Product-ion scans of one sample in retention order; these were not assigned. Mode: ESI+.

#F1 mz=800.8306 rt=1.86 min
faint: [605.1909 541.2128 363.0870 281.0999]
moderate: [540.7145 540.2118 410.1549 345.0767 283.1057]
intense: [280.0971]

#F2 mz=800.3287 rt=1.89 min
faint: [541.2101 410.6555 363.0876 345.0754 283.1054 281.0993]
moderate: [540.7125 540.2112 410.1531]
intense: [280.0971]

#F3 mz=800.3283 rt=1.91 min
faint: [541.2134 410.6579 410.1541 363.0880 345.0755 283.1060 281.0995]
moderate: [540.7137 540.2124]
intense: [280.0977]

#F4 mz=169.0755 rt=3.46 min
moderate: [115.0548]
intense: [169.0761]

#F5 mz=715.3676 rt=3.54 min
faint: [267.1005 84.9600]
moderate: [523.2444 506.2373 314.1110 296.0992]
intense: [505.2327 331.1186 313.1075 295.0965]

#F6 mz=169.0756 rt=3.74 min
moderate: [115.0544]
intense: [169.0760]

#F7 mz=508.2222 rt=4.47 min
faint: [386.6634 386.1616 268.1138 265.1045]
moderate: [264.1018]
intense: [267.1101]

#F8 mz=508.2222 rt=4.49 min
faint: [386.1617 268.1130 265.1056 245.1292]
moderate: [264.1024]
intense: [267.1105]

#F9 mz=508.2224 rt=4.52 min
faint: [386.1621 268.1137 265.1038 245.1293]
moderate: [264.1020]
intense: [267.1106]

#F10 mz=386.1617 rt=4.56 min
faint: [319.0968 265.1034 245.1287 169.0572 140.0678 120.0813 70.0649]
moderate: [301.0859 283.0754]
intense: [264.1018]

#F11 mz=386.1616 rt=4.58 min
faint: [319.0969 265.1052 245.1283 217.1337 140.0681 120.0799 70.0647]
moderate: [301.0864 283.0752]
intense: [264.1016]

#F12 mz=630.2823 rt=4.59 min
faint: [389.1715 387.1655 265.1048 245.1283]
moderate: [386.6629 386.1619]
intense: [264.1019]

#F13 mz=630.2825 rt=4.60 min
faint: [508.2225 389.1726 387.1650 265.1046 245.1279]
moderate: [386.6630 386.1620]
intense: [264.1017]

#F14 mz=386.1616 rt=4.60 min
faint: [319.0972 265.1054 245.1279 140.0672 138.0567 120.0805 70.0645]
moderate: [301.0859 283.0749]
intense: [264.1017]

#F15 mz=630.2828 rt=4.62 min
faint: [387.1627 265.1049 245.1274]
moderate: [386.6636 386.1620]
intense: [264.1021]

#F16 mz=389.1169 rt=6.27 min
faint: [170.0562 157.0444 138.0644]
moderate: [238.1069 139.0841]
intense: [389.1178]

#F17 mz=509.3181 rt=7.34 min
faint: [251.1446]
moderate: [283.1711 250.1415]
intense: [282.1677]

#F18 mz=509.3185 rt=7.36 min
faint: [251.1454]
moderate: [283.1714 250.1418]
intense: [282.1681]

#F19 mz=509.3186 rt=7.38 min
faint: [251.1457]
moderate: [283.1718 250.1421]
intense: [282.1681]

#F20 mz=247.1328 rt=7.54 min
moderate: [245.1292 120.0802 110.9760]
intense: [247.1331]

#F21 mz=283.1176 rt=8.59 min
faint: [283.1157 129.0547]
moderate: [120.0521 91.0541]
intense: [119.0491]

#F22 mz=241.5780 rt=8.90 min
moderate: [186.0926 172.0764 159.0677 144.0817 119.0497]
intense: [173.0839]

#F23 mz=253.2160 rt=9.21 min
faint: [212.1068 199.1009 186.0926 144.0809]
moderate: [200.1066 198.0924]
intense: [184.0763 173.0838]

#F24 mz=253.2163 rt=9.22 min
faint: [212.1072 200.1083 199.1004 174.0912 172.0756]
moderate: [198.0916 186.0916 144.0809]
intense: [184.0759 173.0839]

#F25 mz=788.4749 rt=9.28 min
faint: [534.3157 296.1624]
moderate: [533.3124 279.1545]
intense: [278.1513]

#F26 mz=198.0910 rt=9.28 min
faint: [170.0959 168.0811 167.0735 155.0727]
moderate: [196.0758 184.0737 183.0686 154.0653]
intense: [198.0915]

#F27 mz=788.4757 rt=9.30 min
faint: [534.3163 296.1624]
moderate: [533.3132 279.1550]
intense: [278.1516]

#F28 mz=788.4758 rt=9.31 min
faint: [534.3159 296.1619]
moderate: [533.3123 279.1547]
intense: [278.1513]

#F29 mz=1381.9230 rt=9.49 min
faint: [632.4233]
moderate: [631.4203 257.1731]
intense: [256.1696]

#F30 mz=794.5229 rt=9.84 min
faint: [538.3480 298.1785 278.1537]
moderate: [537.3444 281.1711]
intense: [280.1675]

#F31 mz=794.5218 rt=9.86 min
faint: [538.3485 298.1780 278.1508]
moderate: [537.3445 281.1714]
intense: [280.1675]

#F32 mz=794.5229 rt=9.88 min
faint: [538.3478 278.1502]
moderate: [537.3439 281.1710]
intense: [280.1675]

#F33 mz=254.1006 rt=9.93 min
faint: [212.1075 199.0986 187.0988 174.0887 172.0761]
moderate: [198.0916 186.0918 184.0764 144.0811]
intense: [173.0836]

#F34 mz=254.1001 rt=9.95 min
faint: [212.1072 187.0983 174.0887 172.0756 130.0659]
moderate: [198.0912 186.0913 184.0758 144.0809]
intense: [173.0836]

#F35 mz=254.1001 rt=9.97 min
faint: [212.1073 199.0993 187.0986 174.0892 172.0759]
moderate: [198.0914 186.0917 184.0759 144.0810]
intense: [173.0837]

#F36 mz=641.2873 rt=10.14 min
faint: [236.0881 175.0443]
moderate: [435.1870 242.0798 166.0390 119.0856]
intense: [434.6860 434.1851 300.1118 233.0753]

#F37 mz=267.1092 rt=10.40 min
moderate: [198.0918 186.0901 184.0763 144.0812]
intense: [173.0838 159.0688]

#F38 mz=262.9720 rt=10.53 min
moderate: [226.9961 197.9878 191.0355]
intense: [262.9723 260.9744 228.0029 226.0057 224.9986 192.0264 190.0293]

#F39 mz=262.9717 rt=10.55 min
moderate: [260.9752 226.9965 197.9875 192.0266 191.0354]
intense: [262.9724 228.0032 226.0058 224.9981 190.0298]

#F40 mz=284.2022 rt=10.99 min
faint: [200.1068 187.0980 172.0759]
moderate: [198.0915 186.0914 184.0758 174.0879 144.0809]
intense: [284.2020 173.0845]

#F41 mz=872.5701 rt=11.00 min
faint: [590.3788 324.1929]
moderate: [589.3742 307.1864]
intense: [306.1828]

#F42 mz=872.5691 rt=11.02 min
faint: [590.3795 324.1945]
moderate: [589.3758 307.1867]
intense: [306.1834]

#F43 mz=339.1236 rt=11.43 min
intense: [339.1235]

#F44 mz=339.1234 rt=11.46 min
intense: [339.1234]

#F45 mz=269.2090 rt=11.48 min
faint: [173.0843 159.0676]
intense: [269.2083]

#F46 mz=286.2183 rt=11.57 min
faint: [200.1071 187.0977 174.0879 160.0758 145.0875 144.0809 130.0653]
moderate: [186.0914 173.0840]
intense: [286.2191]

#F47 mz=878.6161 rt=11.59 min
faint: [594.4092 326.2107]
moderate: [593.4062 309.2022]
intense: [308.1989]

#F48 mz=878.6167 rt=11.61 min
faint: [594.4080 326.2094]
moderate: [593.4059 309.2019]
intense: [308.1982]

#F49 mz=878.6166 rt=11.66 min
faint: [594.4129 326.2100]
moderate: [593.4070 309.2014]
intense: [308.1987]

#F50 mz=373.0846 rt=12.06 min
intense: [373.0852]

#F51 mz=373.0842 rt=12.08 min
intense: [373.0847]

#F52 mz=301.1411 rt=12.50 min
faint: [200.1064 187.0988 174.0885 144.0814]
moderate: [186.0917]
intense: [301.1410 173.0840]

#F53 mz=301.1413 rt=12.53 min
faint: [187.0976 186.0923 174.0881 144.0813]
moderate: [173.0840]
intense: [301.1413]

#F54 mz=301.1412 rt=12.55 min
faint: [187.0987 186.0918 174.0873]
moderate: [173.0838]
intense: [301.1412]

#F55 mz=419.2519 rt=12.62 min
intense: [347.1826 293.1385 216.0454 199.0951 171.0636 155.0677 142.0593 127.0367 121.0649 89.0601]

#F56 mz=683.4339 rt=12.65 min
faint: [681.5765 115.0858]
intense: [683.4333]

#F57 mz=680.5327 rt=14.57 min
faint: [516.3994 351.2617 231.1431]
moderate: [515.8975 515.3960 354.2697 350.7606 350.2587]
intense: [353.2662]

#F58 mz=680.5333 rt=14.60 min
faint: [516.3990 351.2615 231.1433]
moderate: [515.8976 515.3961 354.2699 350.7604 350.2583]
intense: [353.2662]

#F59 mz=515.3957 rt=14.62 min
moderate: [515.3954 387.2415 350.7593 313.2051 295.1949 231.1427 223.0493 131.0010 112.0278]
intense: [350.2575]

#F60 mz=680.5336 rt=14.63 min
faint: [516.3979 351.2609 231.1426]
moderate: [515.8965 515.3953 354.2693 350.7596 350.2579]
intense: [353.2659]

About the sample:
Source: Burkholderia
Acquired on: impact
Treatment: untreated control
Extract: ethyl acetate
Strain: Burkholderia ambifaria H14274
Time: 24 h
Medium: LB
Data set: Burkholderia trimethoprim LB
MassIVE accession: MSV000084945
